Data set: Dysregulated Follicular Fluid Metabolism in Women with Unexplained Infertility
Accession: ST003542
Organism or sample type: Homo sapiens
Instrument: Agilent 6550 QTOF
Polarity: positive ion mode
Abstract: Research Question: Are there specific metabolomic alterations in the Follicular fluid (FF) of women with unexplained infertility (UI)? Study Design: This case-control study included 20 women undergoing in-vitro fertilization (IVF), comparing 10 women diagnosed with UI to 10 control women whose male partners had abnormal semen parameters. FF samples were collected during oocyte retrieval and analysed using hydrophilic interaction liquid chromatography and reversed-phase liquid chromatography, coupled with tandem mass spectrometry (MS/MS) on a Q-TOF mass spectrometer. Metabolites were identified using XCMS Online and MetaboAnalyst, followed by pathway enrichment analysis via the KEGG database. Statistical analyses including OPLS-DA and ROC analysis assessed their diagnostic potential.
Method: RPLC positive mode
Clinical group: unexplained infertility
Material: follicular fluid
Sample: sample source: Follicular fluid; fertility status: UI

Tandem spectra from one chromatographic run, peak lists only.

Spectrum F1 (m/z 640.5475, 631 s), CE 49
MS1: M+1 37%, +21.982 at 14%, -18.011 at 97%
109.0970,68
110.1064,78
121.1033,55
123.0754,79
123.1135,42
125.0603,40
149.1259,40
177.1281,48
185.1118,86
203.1828,50
279.2302,82
314.1313,100
337.0219,96
338.0200,56

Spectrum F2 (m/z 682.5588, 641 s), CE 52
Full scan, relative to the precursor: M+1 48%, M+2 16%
104.1059,7
109.0993,12
114.0887,9
124.9981,19
131.0864,6
153.0501,6
184.0713,47
185.0756,20
252.2670,24
264.2663,100
271.0737,6
282.2781,13
393.0810,5
511.2559,5

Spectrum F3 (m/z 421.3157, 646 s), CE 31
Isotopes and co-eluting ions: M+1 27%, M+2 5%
149.0232,5
149.1290,5
159.1108,5
170.1508,5
209.1334,5
219.1101,5
275.1711,5
292.1979,6
293.1815,8
293.2032,6
294.1855,4
302.1852,23
376.2581,100
377.2593,26

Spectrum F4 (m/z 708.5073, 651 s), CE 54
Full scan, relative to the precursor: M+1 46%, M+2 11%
104.1065,3
124.9992,26
127.0020,3
184.0722,100
185.0757,20
186.0766,10
327.0750,2
383.1384,5
439.2008,5
495.2622,6

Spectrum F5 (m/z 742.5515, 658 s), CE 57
103.0730,3
105.0709,2
107.0863,2
109.1006,9
121.1063,3
123.1150,4
124.9993,16
131.0867,3
151.1586,4
184.0720,100

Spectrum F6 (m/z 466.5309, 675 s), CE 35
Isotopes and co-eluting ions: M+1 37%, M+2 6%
141.1079,6
155.1510,4
184.0708,5
198.1704,5
214.2460,3
242.2831,7
295.2560,3
296.2592,10
320.2802,7
352.3244,10
408.3839,19
464.4474,61
464.5058,5
466.5303,100

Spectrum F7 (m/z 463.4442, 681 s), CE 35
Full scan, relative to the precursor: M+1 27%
155.1515,2
180.1482,3
233.1711,5
239.2080,3
295.2571,6
307.2760,2
351.3212,31
352.3198,6
405.3636,10
407.3835,33
408.3835,6
463.4443,100

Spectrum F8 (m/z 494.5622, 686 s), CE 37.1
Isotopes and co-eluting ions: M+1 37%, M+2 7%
105.0687,5
112.1175,1
113.1356,4
113.1500,1
116.0530,2
125.0921,5
184.0704,12
187.1454,4
227.1952,3
242.2793,11
270.3166,7
427.1373,4
492.5009,3
494.5612,100

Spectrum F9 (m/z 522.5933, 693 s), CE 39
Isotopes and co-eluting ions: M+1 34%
104.1068,16
123.1172,6
125.0060,1
166.0561,2
181.0310,1
184.0725,19
208.2119,1
270.2819,3
270.3142,5
271.3182,2
283.0452,5
299.3488,3
476.2673,1
522.5912,100

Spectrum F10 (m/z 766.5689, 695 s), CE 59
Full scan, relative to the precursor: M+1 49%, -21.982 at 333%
104.1072,2
124.9990,26
127.0030,6
166.0599,3
184.0717,100
185.0748,23
186.0759,14

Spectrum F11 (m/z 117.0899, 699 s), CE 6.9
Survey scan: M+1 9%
116.0555,65
117.0687,100
117.0913,62

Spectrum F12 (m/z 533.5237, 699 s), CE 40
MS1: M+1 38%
112.1191,1
122.0590,1
155.1540,2
197.1492,3
253.2111,5
309.2725,6
365.3410,3
419.3785,2
421.3965,10
422.4009,1
477.4591,24
478.4663,5
504.5507,1
533.5228,100

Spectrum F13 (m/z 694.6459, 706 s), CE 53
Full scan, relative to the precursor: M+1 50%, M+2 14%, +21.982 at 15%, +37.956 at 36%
107.0830,60
116.0535,43
123.1173,52
135.1165,82
184.0708,62
185.0744,100
194.2143,52
211.1098,57
274.2538,75
411.3227,16
520.5744,12
558.5986,43
630.6835,21

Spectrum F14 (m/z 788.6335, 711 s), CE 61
104.1058,2
124.9993,21
166.0609,3
184.0729,100
184.1230,3
184.1452,2
185.0756,3

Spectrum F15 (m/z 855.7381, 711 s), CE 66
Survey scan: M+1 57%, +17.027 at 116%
104.1045,4
109.0993,3
119.0834,9
124.9994,21
126.0013,3
126.1017,4
127.0026,3
135.1145,3
163.1468,3
166.0605,3
184.0719,100
185.0762,8
217.1911,2
475.4400,2

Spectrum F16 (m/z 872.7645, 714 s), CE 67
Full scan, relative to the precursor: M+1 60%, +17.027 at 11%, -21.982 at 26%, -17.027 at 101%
107.0745,39
111.0792,39
121.1021,82
123.1173,51
124.9987,38
133.0988,27
173.1300,21
184.0716,100
185.0739,36
250.2507,41
289.2508,33
316.1487,74
331.2986,31
339.2798,23

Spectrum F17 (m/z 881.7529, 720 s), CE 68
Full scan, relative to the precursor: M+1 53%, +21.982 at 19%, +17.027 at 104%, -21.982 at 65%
104.1063,8
109.0987,4
111.1158,2
121.1038,4
124.9990,25
184.0719,100
185.0753,11
186.0764,3
247.1644,2

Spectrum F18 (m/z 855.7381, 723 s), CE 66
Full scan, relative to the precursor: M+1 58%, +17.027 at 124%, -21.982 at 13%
109.1017,2
124.9993,14
184.0719,100
185.0759,5

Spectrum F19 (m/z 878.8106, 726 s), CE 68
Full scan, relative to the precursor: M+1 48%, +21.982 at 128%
104.1088,4
107.0841,11
109.1002,12
110.1097,4
111.1149,9
121.1018,13
124.9989,20
135.1151,6
147.1165,4
166.0624,5
184.0720,100
185.0793,5
247.2355,4
559.7851,4

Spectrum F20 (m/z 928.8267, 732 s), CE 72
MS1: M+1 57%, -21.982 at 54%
119.0819,27
133.1000,40
145.0994,8
159.1149,38
184.0720,100
228.0776,69
322.0772,66
479.2354,40
504.3343,15

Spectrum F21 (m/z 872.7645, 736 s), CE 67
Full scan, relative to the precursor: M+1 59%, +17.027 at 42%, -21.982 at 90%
109.0673,3
109.0977,3
121.1047,2
124.9983,19
146.9808,4
152.1058,4
162.9464,3
175.1445,3
184.0721,100
185.1307,2
186.0777,3
197.0935,3
228.1521,5
448.2233,3

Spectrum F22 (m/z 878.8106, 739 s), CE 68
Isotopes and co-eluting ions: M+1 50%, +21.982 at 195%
104.1063,3
107.0836,5
109.1004,13
111.0781,3
124.9997,19
136.1196,4
146.9798,4
149.1297,4
164.1489,3
167.0644,3
184.0720,100
185.0739,5
265.2453,3
277.1910,3

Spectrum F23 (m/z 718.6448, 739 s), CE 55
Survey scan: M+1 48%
103.0183,49
110.1029,32
115.0540,34
124.9991,100
135.1151,45
147.0437,46
184.0711,95
187.1470,28
214.0893,48
218.2595,27
282.2912,39
342.1690,35
576.2350,53
716.6195,31

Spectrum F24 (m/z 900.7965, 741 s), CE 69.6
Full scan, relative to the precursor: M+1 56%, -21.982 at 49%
106.9897,100
109.1012,33
121.0990,53
122.1021,38
123.1163,40
124.9980,56
131.0867,71
184.0725,88
189.1614,87
207.1693,95
264.2644,35
298.8188,10
822.2826,46

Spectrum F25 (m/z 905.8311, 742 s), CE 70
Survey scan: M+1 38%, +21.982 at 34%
107.0852,6
109.0990,15
115.0993,11
121.0989,11
123.1173,4
124.9988,29
184.0722,100
311.3376,8
392.3842,5
450.1632,3
512.3354,5
612.5872,5
819.2790,10
847.5484,4

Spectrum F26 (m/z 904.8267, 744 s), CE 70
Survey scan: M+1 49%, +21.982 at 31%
107.0834,32
109.0973,10
123.1173,24
124.9991,50
135.1095,6
143.0804,16
161.1356,3
162.9466,20
162.9685,6
166.0597,12
184.0716,100
207.0836,45
266.2570,17
634.3622,6

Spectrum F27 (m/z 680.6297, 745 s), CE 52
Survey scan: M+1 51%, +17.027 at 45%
114.0887,61
117.0877,55
124.9986,42
149.1289,61
175.1475,28
184.0710,100
197.1227,36
209.0928,28
247.1971,60
248.2036,38
255.2282,45
283.2609,33
319.2149,40
513.1171,42

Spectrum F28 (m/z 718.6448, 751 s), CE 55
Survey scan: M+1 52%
107.0866,45
125.0025,37
133.0840,54
133.1036,16
184.0709,91
233.2241,44
233.2440,23
255.0645,35
259.1387,100
381.2149,25
518.2250,83
697.5882,45

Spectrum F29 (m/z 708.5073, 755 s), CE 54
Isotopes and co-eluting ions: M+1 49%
119.0832,13
121.1008,10
124.1193,11
143.0675,11
151.0195,10
163.1422,8
184.0711,33
215.1237,9
327.0759,27
383.1383,76
396.1523,9
439.1997,82
495.2620,100
551.3215,10

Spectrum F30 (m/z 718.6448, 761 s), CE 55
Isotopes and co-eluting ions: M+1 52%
111.1149,28
124.9978,74
147.1165,52
162.1339,51
184.0715,100
196.0679,52
199.1325,35
203.1885,31
265.1427,36
282.2744,54
367.3283,35
369.3456,32
566.2904,26
680.4579,23

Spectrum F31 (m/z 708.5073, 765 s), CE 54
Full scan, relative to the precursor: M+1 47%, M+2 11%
124.9991,4
132.0975,5
135.1131,14
146.1108,4
179.0594,4
184.0720,14
280.2607,4
312.1423,5
327.0740,26
383.1382,36
437.0994,4
439.2011,100
495.2614,61
647.1011,5

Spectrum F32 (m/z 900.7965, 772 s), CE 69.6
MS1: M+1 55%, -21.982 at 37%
109.0964,25
110.1060,25
135.1146,36
146.9803,100
147.9877,21
162.9464,54
163.9482,32
184.0731,42
255.2448,25
275.0803,35
384.2239,18
577.5147,15
656.6144,19
786.5009,9

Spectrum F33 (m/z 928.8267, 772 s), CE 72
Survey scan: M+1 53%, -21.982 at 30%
104.1023,100
107.0834,29
119.0821,38
146.9804,67
147.9446,39
177.1293,80
184.0729,71
215.1949,50
278.9913,76
345.1905,47
363.3123,33
369.1043,24
377.8338,44
386.2130,33

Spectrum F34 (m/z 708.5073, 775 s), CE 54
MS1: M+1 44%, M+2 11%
132.0734,7
151.0317,8
173.1263,5
184.0721,11
186.0742,11
197.0935,10
264.2588,6
327.0722,39
363.1672,7
383.1347,75
414.7205,7
439.1971,100
495.2618,76
654.5992,5

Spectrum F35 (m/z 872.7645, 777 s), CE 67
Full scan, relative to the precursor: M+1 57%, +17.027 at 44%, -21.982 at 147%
104.1022,7
105.0678,12
108.0876,10
123.1175,8
124.9990,11
146.9771,12
162.9425,9
184.0713,100
185.0750,22
208.0020,8
237.2359,8
441.1644,7
599.3344,8
654.6084,7

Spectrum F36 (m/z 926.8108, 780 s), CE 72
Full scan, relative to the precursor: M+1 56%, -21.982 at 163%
104.0207,53
107.0836,100
109.0892,17
109.1028,21
146.9816,31
184.0708,53
219.0952,46
265.2793,56
265.9867,23
332.9107,39
479.3276,28
502.3107,23
507.2479,57
853.5833,28

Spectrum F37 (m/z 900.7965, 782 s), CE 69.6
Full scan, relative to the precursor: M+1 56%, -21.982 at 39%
119.0855,17
121.1008,21
137.1278,23
146.9812,52
162.9464,21
163.0131,14
184.0708,100
227.1976,13
233.9904,24
277.0004,16
315.0842,23
566.3709,17
855.4680,13

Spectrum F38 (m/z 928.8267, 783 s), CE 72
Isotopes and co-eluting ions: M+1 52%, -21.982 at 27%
146.9804,68
166.0597,24
184.0716,100
191.0483,39
233.0697,32
308.9265,14
443.2442,41
503.3227,45
556.3373,20
671.3765,19
731.5284,20

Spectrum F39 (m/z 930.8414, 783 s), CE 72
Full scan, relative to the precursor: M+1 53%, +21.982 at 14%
111.0409,47
124.9979,100
131.0787,32
146.9803,73
164.0156,68
184.0716,48
190.0052,32
216.9568,76
219.2072,43
322.8669,40
326.2972,44
403.2055,59
585.4193,52
756.7519,36

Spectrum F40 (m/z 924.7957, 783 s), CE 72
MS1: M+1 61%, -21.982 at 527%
111.0810,46
146.9776,100
161.9602,29
184.0718,66
185.0691,32
203.1377,25
228.1566,25
254.2436,30
256.8776,26
257.9789,23
264.2701,26
279.9753,26
330.1345,25
452.1941,23

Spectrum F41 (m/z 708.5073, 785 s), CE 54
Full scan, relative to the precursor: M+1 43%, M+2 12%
124.9995,11
136.1195,5
153.0930,6
175.1454,5
184.0710,17
185.0778,7
209.1131,6
210.0379,6
214.8323,6
292.2924,11
327.0757,12
383.1385,46
439.1991,100
495.2644,83

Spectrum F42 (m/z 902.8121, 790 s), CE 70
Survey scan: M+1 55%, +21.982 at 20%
121.1008,34
146.9720,64
162.9473,23
163.0175,12
184.0707,100
184.1464,18
245.9610,16
383.8622,21
394.3936,16
401.1659,46
405.1589,19
415.2095,28
480.3269,27
502.3263,17

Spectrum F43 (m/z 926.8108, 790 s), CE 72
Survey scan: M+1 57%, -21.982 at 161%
126.0014,59
146.9805,100
184.0726,59
242.0171,20
255.1780,49
289.0687,28
307.0258,66
386.3782,22
468.3052,29
507.2802,64
611.8259,6
616.6205,9
620.3890,15
649.4680,10

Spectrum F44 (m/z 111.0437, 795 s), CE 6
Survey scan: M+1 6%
110.0592,3
110.8494,1
111.0433,100
111.0799,4
111.0916,4
111.1136,2

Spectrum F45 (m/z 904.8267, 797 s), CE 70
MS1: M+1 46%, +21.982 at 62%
130.1581,17
151.1434,13
162.9509,10
184.0705,88
200.8563,42
208.0015,50
227.1792,19
264.2650,100
306.2025,24
430.1086,31
469.0291,27
500.2746,39
505.3634,60
790.5364,11

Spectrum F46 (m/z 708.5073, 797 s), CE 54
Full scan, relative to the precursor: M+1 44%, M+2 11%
111.0255,5
121.0630,9
133.0969,6
184.0709,6
254.2779,4
264.2649,8
310.3421,7
324.8017,7
327.0728,32
383.1350,64
411.3580,4
439.1978,86
495.2619,100
551.3214,8

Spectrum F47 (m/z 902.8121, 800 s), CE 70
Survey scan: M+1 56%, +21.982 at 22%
107.0833,89
137.1315,63
138.9035,100
162.9436,32
184.0403,95
184.0714,32
281.0125,47
469.3604,55
469.3837,18
485.1225,81
659.2765,59

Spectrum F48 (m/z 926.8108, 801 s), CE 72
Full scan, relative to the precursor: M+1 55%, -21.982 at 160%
124.9997,77
184.0718,51
208.0003,100
294.3147,41
341.2505,16
635.1914,25

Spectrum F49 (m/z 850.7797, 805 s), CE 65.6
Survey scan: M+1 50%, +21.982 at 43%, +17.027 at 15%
110.1027,14
115.1101,30
119.0783,17
123.1135,23
126.1342,17
163.1110,25
184.0726,100
185.9989,25
206.1234,18
256.8163,14
263.2350,14
334.7243,19
462.8943,26
586.3812,18

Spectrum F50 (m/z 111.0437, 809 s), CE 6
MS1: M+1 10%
110.0535,4
111.0118,2
111.0441,100
111.0773,6

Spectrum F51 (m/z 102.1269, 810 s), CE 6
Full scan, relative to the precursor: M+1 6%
102.0903,1
102.1264,100
102.2699,1
102.3509,2

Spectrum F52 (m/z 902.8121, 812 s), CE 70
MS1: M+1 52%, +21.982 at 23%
119.0706,96
121.1008,78
133.1000,93
135.1165,59
153.0671,100
184.0708,70
184.9412,48
268.1282,30
287.2498,26
444.2448,38
467.2507,28
502.3038,37
552.2541,38
643.4379,91

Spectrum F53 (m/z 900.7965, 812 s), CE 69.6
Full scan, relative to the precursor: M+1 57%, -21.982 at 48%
105.0675,46
107.0872,68
110.1028,78
114.0910,79
124.1163,90
124.9169,41
124.9963,100
162.1329,69
184.0709,99
251.1772,54
376.7299,84
502.3263,45
578.9133,40
836.5836,39

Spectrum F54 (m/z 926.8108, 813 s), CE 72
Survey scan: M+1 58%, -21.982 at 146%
139.1006,49
146.9762,81
184.0705,39
235.0070,48
256.2088,59
257.9961,11
261.2675,11
264.2701,68
358.7080,100
366.6933,34
504.3656,30
596.5502,54
874.4449,18
890.4586,26

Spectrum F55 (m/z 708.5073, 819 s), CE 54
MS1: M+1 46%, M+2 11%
100.9158,6
109.0985,5
124.9989,6
177.1257,5
184.0721,8
219.9373,9
284.2689,4
290.7824,8
327.0741,13
383.1386,27
417.1423,5
439.1996,100
495.2611,56
551.3271,10

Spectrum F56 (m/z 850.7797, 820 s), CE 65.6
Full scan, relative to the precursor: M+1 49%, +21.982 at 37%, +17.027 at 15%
107.0833,62
110.1027,48
111.0797,28
183.1129,29
184.0708,100
210.1470,44
294.7809,56
308.7566,28
348.0565,23
353.2017,32
369.1938,37
374.7262,19
489.1448,39
737.4280,25

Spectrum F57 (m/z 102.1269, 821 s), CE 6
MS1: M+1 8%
102.0493,4
102.0943,8
102.1266,100

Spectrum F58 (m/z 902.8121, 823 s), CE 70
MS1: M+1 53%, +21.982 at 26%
105.1068,40
121.0972,100
125.1303,24
160.1183,29
172.9885,68
184.0697,79
236.2334,29
256.8163,45
289.1811,26
290.1295,26
390.3648,30
420.2455,17
424.6727,32
591.2542,33

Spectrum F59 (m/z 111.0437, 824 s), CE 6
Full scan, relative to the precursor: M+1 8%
111.0182,2
111.0432,100
111.0788,12
111.5178,2

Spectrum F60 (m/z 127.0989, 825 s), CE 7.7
102.0446,62
109.0022,100

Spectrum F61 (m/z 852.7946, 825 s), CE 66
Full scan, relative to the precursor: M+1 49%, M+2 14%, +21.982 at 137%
114.0885,28
123.1159,52
124.9947,37
127.0983,40
136.0745,74
149.1305,39
179.0828,45
184.0710,100
224.2336,44
273.8752,56
355.3714,23
366.7199,25
382.0289,22
412.2277,24

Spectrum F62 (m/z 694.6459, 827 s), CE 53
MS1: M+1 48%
123.1035,38
127.0985,100
173.1300,49
255.2225,45
269.2414,91
310.3045,47
319.1463,35
369.1783,18
460.2461,54
552.8681,56
565.2774,23

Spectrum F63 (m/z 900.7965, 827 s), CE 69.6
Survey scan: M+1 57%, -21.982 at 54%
106.0764,37
107.0869,44
109.0928,41
121.0626,63
138.9035,100
184.0708,44
202.9942,35
263.9984,20
264.2672,39
322.2412,60
390.3652,25
392.3908,25
428.1390,26
536.5698,49

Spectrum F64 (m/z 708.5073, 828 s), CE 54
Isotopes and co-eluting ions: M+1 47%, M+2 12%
125.0000,8
135.1126,7
143.1151,9
153.0887,5
184.0753,6
190.1302,10
198.8576,8
327.0773,22
383.1381,53
439.1995,100
495.2640,89
496.2564,8
526.2500,6
559.0499,9

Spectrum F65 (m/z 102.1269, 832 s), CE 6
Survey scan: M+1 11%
102.0446,1
102.0709,2
102.1267,100

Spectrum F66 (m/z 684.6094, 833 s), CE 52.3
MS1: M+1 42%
158.9019,43
165.1615,100
178.0769,48
185.0408,79
203.0490,66
210.1618,61
236.1022,41
283.2598,44
331.9203,53
357.1465,52
364.3896,68
461.2932,45
582.2392,60
587.5172,57

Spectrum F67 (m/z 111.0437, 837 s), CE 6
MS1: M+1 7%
110.0369,2
110.0954,4
111.0436,100
111.0785,11

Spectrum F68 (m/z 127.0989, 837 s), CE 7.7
126.0525,47
126.1108,7
127.0541,33
127.0711,100

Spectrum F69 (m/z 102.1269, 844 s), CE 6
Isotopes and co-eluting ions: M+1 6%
102.0903,3
102.1270,100

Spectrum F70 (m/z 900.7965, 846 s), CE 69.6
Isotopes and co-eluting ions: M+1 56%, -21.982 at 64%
105.0676,41
108.0862,76
109.0977,53
122.1030,44
123.1173,86
161.1334,100
184.0754,39
237.1066,43
248.8043,39
254.8165,63
259.1656,37
264.2708,73
362.6895,40
656.9090,34

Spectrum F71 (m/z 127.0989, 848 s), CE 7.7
109.0055,90
109.0891,100

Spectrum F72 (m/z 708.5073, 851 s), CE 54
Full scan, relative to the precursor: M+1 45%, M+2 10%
113.0604,6
133.0865,5
166.0642,6
174.0890,5
184.0697,11
215.0852,7
231.1331,8
251.0399,5
327.0716,5
383.1375,62
439.2002,81
439.2426,6
495.2591,100
551.3212,6

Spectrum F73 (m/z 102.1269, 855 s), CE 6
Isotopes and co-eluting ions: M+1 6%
102.1267,100

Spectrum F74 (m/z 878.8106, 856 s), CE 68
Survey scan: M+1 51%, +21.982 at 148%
107.0833,29
109.1016,32
111.1173,29
126.0015,22
137.1279,21
149.0653,52
153.0887,23
184.0712,100
206.0372,21
251.2382,34
392.1839,33
420.8633,26
483.3369,24
502.3185,34

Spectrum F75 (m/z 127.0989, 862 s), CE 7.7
111.0585,100

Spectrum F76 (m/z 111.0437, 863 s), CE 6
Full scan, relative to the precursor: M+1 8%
110.0479,1
111.0438,100
111.0780,9
111.1393,1

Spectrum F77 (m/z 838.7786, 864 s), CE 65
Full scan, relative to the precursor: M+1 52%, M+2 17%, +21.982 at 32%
111.0439,7
124.9995,50
146.9796,15
181.1879,4
184.0717,100
226.2091,5
248.9702,4
264.2644,7
264.9668,8
265.2738,4
269.2466,4
418.6516,4
445.2114,5
476.3053,6

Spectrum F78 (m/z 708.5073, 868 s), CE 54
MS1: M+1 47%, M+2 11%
107.0835,10
109.0986,7
114.0884,5
184.0773,5
227.2009,5
232.8250,5
307.1054,10
327.0774,31
344.2163,6
383.1362,38
439.1992,100
495.2603,65
551.3215,6
636.2847,5

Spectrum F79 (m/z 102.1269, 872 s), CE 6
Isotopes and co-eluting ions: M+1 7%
102.1267,100

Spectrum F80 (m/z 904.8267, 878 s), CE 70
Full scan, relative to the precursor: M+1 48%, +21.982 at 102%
102.0522,67
111.1136,51
140.0737,91
159.1158,65
163.0134,33
175.0416,82
184.0708,50
208.0467,66
283.2543,100
311.0492,40
380.0612,54
415.2166,40
423.9512,32
640.5084,45

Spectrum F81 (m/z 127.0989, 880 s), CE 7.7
100.9849,16
109.0273,100
112.1217,29

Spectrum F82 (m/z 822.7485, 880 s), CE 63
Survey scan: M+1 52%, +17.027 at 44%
104.1059,28
111.0831,22
124.9986,14
181.0457,15
184.0715,100
196.8636,13
209.1236,15
251.9947,16
294.3085,20
310.3053,13
360.3062,26
466.8945,14
546.5709,14
553.3026,27

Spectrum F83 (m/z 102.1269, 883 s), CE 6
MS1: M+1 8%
102.0878,2
102.1272,100

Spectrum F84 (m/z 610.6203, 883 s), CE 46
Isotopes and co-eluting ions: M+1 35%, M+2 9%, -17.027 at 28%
154.0734,3
173.1117,3
174.0906,6
195.0642,5
215.1249,3
281.2925,10
282.2768,100
283.2808,7
299.3012,3
309.3244,14
310.3069,92
327.0743,3
327.3303,3
328.0813,2

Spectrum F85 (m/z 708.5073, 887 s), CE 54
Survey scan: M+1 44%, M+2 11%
100.9395,10
107.0852,11
135.0766,7
147.1174,8
149.0777,9
184.0708,7
227.1410,11
275.0150,8
281.0194,8
327.0777,12
383.1382,26
439.1996,78
495.2635,100
551.3213,16

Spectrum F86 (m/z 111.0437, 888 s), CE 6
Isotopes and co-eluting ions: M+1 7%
110.0588,3
111.0432,100
111.0814,5

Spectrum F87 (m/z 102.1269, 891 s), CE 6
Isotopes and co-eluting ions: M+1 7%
102.0446,1
102.1268,100

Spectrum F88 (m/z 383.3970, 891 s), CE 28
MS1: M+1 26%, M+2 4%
111.1173,34
114.0890,49
138.9036,100
139.9851,31
143.0840,64
148.1141,43
167.1026,64
186.1324,54
195.1865,82
203.1051,57
228.1776,45
256.2585,69
309.1408,33
351.1505,57

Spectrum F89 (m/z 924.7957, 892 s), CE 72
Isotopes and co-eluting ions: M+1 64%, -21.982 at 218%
124.9967,85
147.1155,51
184.0763,47
209.1298,69
243.0257,68
244.0190,75
258.8146,54
354.7613,100
370.7323,56
383.3263,84
478.3216,46
526.3272,60
641.1255,61
748.0486,46

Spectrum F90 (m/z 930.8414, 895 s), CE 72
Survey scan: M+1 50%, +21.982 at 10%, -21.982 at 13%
106.1089,43
123.1177,55
146.1118,42
147.0835,100
163.0109,52
184.0716,85
242.1526,44
254.8165,55
257.9915,57
258.0623,59
309.0876,35
527.3345,41
584.7013,45
719.5881,36

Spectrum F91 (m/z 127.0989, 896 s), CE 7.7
109.0039,100
